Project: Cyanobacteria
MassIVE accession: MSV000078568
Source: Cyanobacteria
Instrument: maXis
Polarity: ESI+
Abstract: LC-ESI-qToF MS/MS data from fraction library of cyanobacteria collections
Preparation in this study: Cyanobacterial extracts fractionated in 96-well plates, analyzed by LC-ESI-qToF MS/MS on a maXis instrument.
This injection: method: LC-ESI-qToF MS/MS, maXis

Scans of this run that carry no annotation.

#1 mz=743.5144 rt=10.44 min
[[743.5058,100] / [226.9510,4] / [605.3567,4] / [235.1226,2] / [362.9265,2] / [741.5045,2] / [631.3782,2] / [300.0964,2] / [715.7852,2] / [740.6927,2]]

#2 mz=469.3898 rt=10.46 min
[[469.3847,100] / [466.5328,45] / [467.5352,32] / [242.2896,8] / [467.4351,6] / [467.3011,5] / [353.8087,5] / [382.2775,5] / [265.9550,5] / [226.9543,4]]

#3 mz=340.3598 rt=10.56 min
[[340.3560,100] / [338.3426,10] / [197.9833,7] / [115.0913,6] / [231.8527,6] / [149.1326,6] / [170.1551,6] / [321.3203,5] / [300.3243,5] / [338.2544,5]]

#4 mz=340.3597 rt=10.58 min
[[340.3559,100] / [338.3387,14] / [193.0469,8] / [107.9695,7] / [148.1742,7] / [299.2046,7] / [165.9551,7] / [327.1975,6] / [88.0715,6] / [212.2117,6]]

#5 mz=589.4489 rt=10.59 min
[[589.4418,100] / [587.5393,19] / [494.5709,18] / [587.4267,16] / [388.8554,14] / [587.3923,14] / [512.4887,13] / [524.8278,13] / [265.1448,11] / [259.0939,9]]

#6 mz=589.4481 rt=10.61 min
[[589.4420,100] / [320.8628,12] / [587.4080,11] / [226.9500,9] / [456.8364,8] / [586.4688,8] / [284.8337,7] / [524.8177,7] / [463.2995,7] / [586.6595,7]]

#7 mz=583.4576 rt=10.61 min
[[583.4514,100] / [226.9454,11] / [580.6376,10] / [482.5372,8] / [242.9346,8] / [290.9726,7] / [581.3149,7] / [162.0153,7] / [263.1749,7] / [581.3698,7]]

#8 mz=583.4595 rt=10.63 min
[[583.4529,100] / [580.6321,10] / [447.8935,6] / [533.2704,6] / [581.2945,6] / [581.3832,5] / [310.9231,5] / [378.9002,5] / [450.2397,5] / [470.9230,5]]

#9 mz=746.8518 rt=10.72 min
[[709.3817,100] / [746.8430,40] / [226.9494,30] / [710.3821,24] / [744.8322,20] / [711.3802,20] / [592.8255,11] / [744.5135,10] / [268.9429,8] / [540.8784,8]]

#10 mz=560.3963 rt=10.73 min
[[560.3910,100] / [354.8840,6] / [226.9509,6] / [253.1157,5] / [286.9904,5] / [298.3098,5] / [193.0853,5] / [352.9084,4] / [557.3838,4] / [362.9362,4]]

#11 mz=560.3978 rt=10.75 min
[[226.9498,100] / [558.3336,41] / [524.3584,35] / [538.0051,35] / [253.1032,33] / [558.4398,33] / [502.7673,32] / [173.1744,31] / [149.0912,30] / [541.0885,30]]

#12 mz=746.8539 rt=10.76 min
[[709.3810,100] / [710.3824,59] / [226.9520,20] / [711.3801,19] / [158.9663,18] / [743.5244,16] / [494.5611,11] / [321.1619,9] / [252.9639,9] / [200.9625,8]]

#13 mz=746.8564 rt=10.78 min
[[709.3765,100] / [710.3823,47] / [746.8469,21] / [693.3398,16] / [226.9508,15] / [744.8199,14] / [711.3749,14] / [494.5727,13] / [200.9512,11] / [726.8010,8]]

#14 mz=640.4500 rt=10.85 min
[[640.4445,100] / [632.9989,5] / [638.4738,5] / [544.6165,5] / [226.9466,4] / [158.9656,4] / [504.4683,4] / [530.5296,4] / [301.2095,3] / [523.6077,3]]

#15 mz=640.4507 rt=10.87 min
[[640.4436,100] / [638.4797,4] / [637.9600,3] / [359.2575,3] / [226.9537,3] / [291.2268,2] / [243.1740,2] / [512.2716,2] / [575.3044,2] / [530.5298,2]]

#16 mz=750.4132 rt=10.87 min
[[709.3781,100] / [711.3763,60] / [710.3810,43] / [712.3841,19] / [746.8432,12] / [713.3799,8] / [748.8681,7] / [693.3430,6] / [226.9483,5] / [747.8497,4]]

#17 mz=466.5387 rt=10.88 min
[[466.5330,100] / [464.3037,13] / [226.9507,7] / [129.9921,6] / [426.7417,6] / [184.8783,6] / [362.9105,5] / [426.9966,5] / [242.2811,5] / [193.0770,5]]

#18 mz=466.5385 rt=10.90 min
[[466.5334,100] / [464.4510,15] / [226.9575,13] / [327.8852,10] / [159.9673,10] / [283.2169,10] / [258.2647,9] / [270.3212,9] / [271.3275,8] / [184.8866,8]]

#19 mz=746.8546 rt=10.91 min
[[709.3799,100] / [710.3820,38] / [711.3776,20] / [693.3504,7] / [226.9524,7] / [158.9575,5] / [744.8353,5] / [521.2203,4]]

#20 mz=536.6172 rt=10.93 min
[[444.3754,100] / [183.1129,82] / [185.1301,80] / [445.3782,80] / [171.1142,78] / [534.6019,72] / [131.0835,67] / [327.2043,64] / [359.2765,62] / [254.2791,61]]

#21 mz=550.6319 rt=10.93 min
[[550.6271,100] / [493.5529,21] / [492.5493,20] / [340.3538,12] / [518.3556,11] / [320.3326,11] / [508.5536,11] / [548.3621,10] / [109.1014,10] / [243.2126,9]]

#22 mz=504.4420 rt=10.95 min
[[184.8861,100] / [320.8586,31] / [388.8564,30] / [284.2963,25] / [133.8228,25] / [210.1091,24] / [307.3137,24] / [321.8697,22] / [275.2556,21] / [359.1898,21]]

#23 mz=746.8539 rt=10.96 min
[[709.3788,100] / [710.3828,43] / [711.3783,15] / [226.9496,10] / [693.3488,8] / [744.8145,6] / [362.9310,6] / [333.0682,5] / [158.9583,4] / [744.4824,4]]

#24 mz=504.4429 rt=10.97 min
[[504.4390,100] / [320.8577,57] / [184.8904,44] / [252.8745,42] / [439.1507,33] / [371.1597,32] / [236.2368,31] / [363.0511,29] / [435.2738,26] / [485.3658,26]]

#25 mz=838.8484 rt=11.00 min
[[226.9502,100] / [566.8886,33] / [430.9143,25] / [158.9622,25] / [362.9235,19] / [508.5671,13] / [702.8624,11] / [566.9398,10] / [672.7578,10] / [836.5915,10]]

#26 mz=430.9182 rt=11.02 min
[[226.9512,100] / [158.9643,19] / [429.3099,14] / [91.0052,10] / [227.9516,9] / [300.1689,9] / [362.9266,9] / [365.0180,9] / [428.7384,8] / [294.9347,8]]

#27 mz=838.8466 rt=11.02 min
[[226.9499,100] / [566.8957,38] / [362.9271,29] / [430.9149,24] / [227.9530,18] / [702.8614,16] / [770.8573,13] / [227.1884,12] / [634.8731,12] / [294.9427,12]]

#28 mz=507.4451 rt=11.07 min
[[507.4399,100] / [492.5480,38] / [504.8068,27] / [284.2964,26] / [282.3139,23] / [226.9444,22] / [254.2774,21] / [258.2807,20] / [504.3435,20] / [184.9055,17]]

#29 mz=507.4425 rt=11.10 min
[[507.4376,100] / [254.2826,96] / [282.3176,89] / [492.5464,82] / [286.3116,79] / [296.3250,64] / [505.3323,58] / [439.1474,54] / [505.7974,48] / [371.1622,47]]

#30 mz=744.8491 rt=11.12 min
[[709.3784,100] / [226.9501,26] / [740.7079,24] / [158.9663,17] / [438.4974,15] / [495.5661,13] / [733.3558,12] / [741.1532,12] / [742.4725,12] / [105.0672,11]]

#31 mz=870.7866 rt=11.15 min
[[226.9523,100] / [158.9635,27] / [430.9145,21] / [867.5693,17] / [702.8604,17] / [362.9230,15] / [571.0075,14] / [280.9808,11] / [420.8264,11] / [634.8716,11]]

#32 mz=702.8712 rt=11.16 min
[[430.9131,100] / [226.9504,74] / [362.9243,47] / [498.9047,22] / [158.9655,22] / [566.8857,21] / [669.4622,11] / [432.9105,11] / [669.9489,10] / [698.9973,8]]

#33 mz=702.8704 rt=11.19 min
[[226.9507,100] / [430.9147,87] / [362.9245,41] / [158.9645,29] / [498.8986,28] / [494.5595,25] / [669.4595,22] / [574.4744,17] / [566.8840,16] / [522.5847,15]]

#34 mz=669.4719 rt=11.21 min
[[669.4651,100] / [226.9499,29] / [158.9614,11] / [362.9290,8] / [667.4725,6] / [666.9902,6] / [430.9129,5] / [667.9634,4] / [599.3223,4] / [357.1449,4]]

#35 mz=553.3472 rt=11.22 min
[[497.2781,100] / [550.6260,71] / [498.2816,39] / [492.5590,31] / [340.3558,19] / [551.6282,18] / [499.2851,13] / [441.2093,12] / [551.3384,12] / [268.3020,11]]

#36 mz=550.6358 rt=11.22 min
[[497.2778,100] / [498.2795,16] / [264.2629,12] / [492.5457,11] / [493.5533,9] / [548.3252,9] / [441.2247,8] / [254.2857,6] / [214.1585,6] / [535.5189,5]]

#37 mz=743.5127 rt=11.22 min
[[743.5055,100] / [349.1994,17] / [200.9488,16] / [158.9651,11] / [494.5619,11] / [631.3819,9] / [489.2531,8] / [226.9469,8] / [402.7914,7] / [395.3531,6]]

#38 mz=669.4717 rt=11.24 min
[[669.4629,100] / [226.9494,14] / [362.9241,11] / [666.9984,8] / [311.2953,7] / [430.9147,6] / [667.5294,4] / [214.1583,4] / [667.4785,4] / [498.8962,3]]

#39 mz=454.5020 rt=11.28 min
[[452.5177,100] / [454.4968,97] / [226.2500,12] / [230.2490,10] / [158.9643,10] / [353.3894,8] / [451.3375,7] / [226.9441,7] / [324.8574,7] / [386.9686,6]]

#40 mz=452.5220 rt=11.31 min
[[452.5188,100] / [226.9512,9] / [450.2549,7] / [178.9920,6] / [413.2654,6] / [436.4851,6] / [355.1130,5] / [208.9942,5] / [227.2559,5] / [449.2077,5]]

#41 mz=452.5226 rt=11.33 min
[[452.5166,100] / [450.5017,8] / [372.1553,8] / [340.3439,6] / [296.9059,6] / [315.8465,5] / [254.2841,5] / [403.3268,5] / [134.8401,5] / [226.9522,5]]

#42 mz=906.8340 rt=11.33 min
[[226.9511,100] / [634.8763,36] / [430.9075,33] / [362.9248,28] / [903.5792,25] / [498.8951,24] / [575.2723,24] / [566.8906,21] / [904.5721,20] / [158.9620,19]]

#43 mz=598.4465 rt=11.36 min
[[530.4517,100] / [531.4598,45] / [226.9511,23] / [595.3655,12] / [362.9222,11] / [294.9384,9] / [532.4575,8] / [492.5490,8] / [595.3977,8] / [158.9660,5]]

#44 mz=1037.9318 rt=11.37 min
[[530.4539,100] / [226.9493,44] / [362.9245,28] / [158.9673,24] / [531.4575,22] / [430.9050,18] / [1037.9271,12] / [510.5667,9] / [801.7351,9] / [200.9598,9]]

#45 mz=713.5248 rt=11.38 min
[[713.5184,100] / [226.9496,22] / [158.9622,17] / [711.4489,13] / [362.9255,13] / [695.2188,13] / [476.7499,12] / [711.0446,12] / [243.9459,11] / [286.3405,10]]

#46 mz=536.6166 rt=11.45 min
[[536.6115,100] / [534.5829,13] / [534.3954,8] / [189.1651,8] / [254.2762,8] / [492.5485,7] / [520.5620,7] / [230.0080,7] / [290.9251,6] / [268.2977,6]]

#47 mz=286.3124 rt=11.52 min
[[286.3110,100] / [284.3367,12] / [146.0933,10] / [243.8773,8] / [242.1571,7] / [284.2963,7] / [143.0805,7]]

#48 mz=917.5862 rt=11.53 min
[[226.9508,100] / [917.5842,76] / [675.3166,75] / [438.5066,64] / [439.5076,40] / [589.2761,39] / [439.1752,36] / [447.9117,31] / [268.8745,30] / [78.9401,29]]

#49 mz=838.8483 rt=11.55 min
[[226.9505,100] / [158.9626,35] / [566.8871,27] / [702.8646,23] / [634.8723,20] / [362.9229,12] / [498.9073,12] / [430.9135,11] / [432.9353,10] / [567.8937,8]]

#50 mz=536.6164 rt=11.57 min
[[265.9648,100] / [264.2736,50] / [533.4596,47] / [492.5505,45] / [534.4478,40] / [490.8311,35] / [126.1278,33] / [197.9665,33] / [346.2658,33] / [444.3719,33]]

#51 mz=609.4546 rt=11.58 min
[[609.4525,100] / [510.5595,16] / [341.2103,15] / [606.7122,14] / [226.9524,13] / [606.6536,11] / [478.5330,10] / [268.3071,10] / [481.2883,9] / [284.2932,9]]

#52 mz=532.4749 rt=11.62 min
[[532.4678,100] / [226.9507,28] / [530.5339,14] / [398.3580,10] / [284.3266,8] / [530.4627,7] / [162.9971,7] / [458.4905,5] / [530.3332,5] / [120.0803,4]]

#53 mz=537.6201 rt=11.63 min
[[537.6148,100] / [492.5423,55] / [159.1160,47] / [264.2671,40] / [284.2910,36] / [493.5497,34] / [200.9456,30] / [197.1273,30] / [281.2277,30] / [462.2353,30]]

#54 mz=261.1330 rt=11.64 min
[[261.1300,100] / [178.9904,11] / [259.0206,5] / [195.1149,4] / [188.9787,4] / [235.1001,4] / [259.0679,4] / [190.9783,3] / [140.0732,3] / [259.1028,3]]

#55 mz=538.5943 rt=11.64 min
[[536.6085,100] / [282.3144,10] / [284.3297,9] / [187.1447,8] / [307.2403,7] / [297.3309,7] / [536.4510,7] / [268.9853,7] / [273.1991,7] / [194.2319,7]]

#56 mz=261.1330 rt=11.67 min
[[261.1302,100] / [259.1602,7] / [259.1213,7] / [188.9774,6] / [258.2712,6] / [191.0721,6] / [220.1055,5] / [259.0769,5] / [157.0759,4] / [180.9830,4]]

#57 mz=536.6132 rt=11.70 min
[[536.6085,100] / [260.2354,62] / [516.4778,38] / [517.4767,28] / [498.4741,20] / [284.2903,18] / [145.1016,15] / [256.2599,15] / [105.0694,12] / [261.2340,12]]

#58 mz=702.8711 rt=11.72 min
[[226.9500,100] / [430.9128,94] / [362.9253,41] / [498.8981,28] / [158.9639,27] / [699.4888,24] / [698.9886,19] / [566.8864,14] / [564.4940,13] / [565.4942,12]]

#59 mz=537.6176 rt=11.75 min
[[537.6137,100] / [494.5269,33] / [284.2934,31] / [260.2355,27] / [520.5546,24] / [177.1649,21] / [240.2671,20] / [347.2739,19] / [261.2446,18] / [235.1675,18]]

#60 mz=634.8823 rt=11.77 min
[[226.9503,100] / [362.9269,78] / [430.9123,53] / [158.9635,25] / [498.9005,16] / [431.9235,14] / [632.5879,13] / [564.4917,13] / [165.0566,11] / [492.5394,11]]
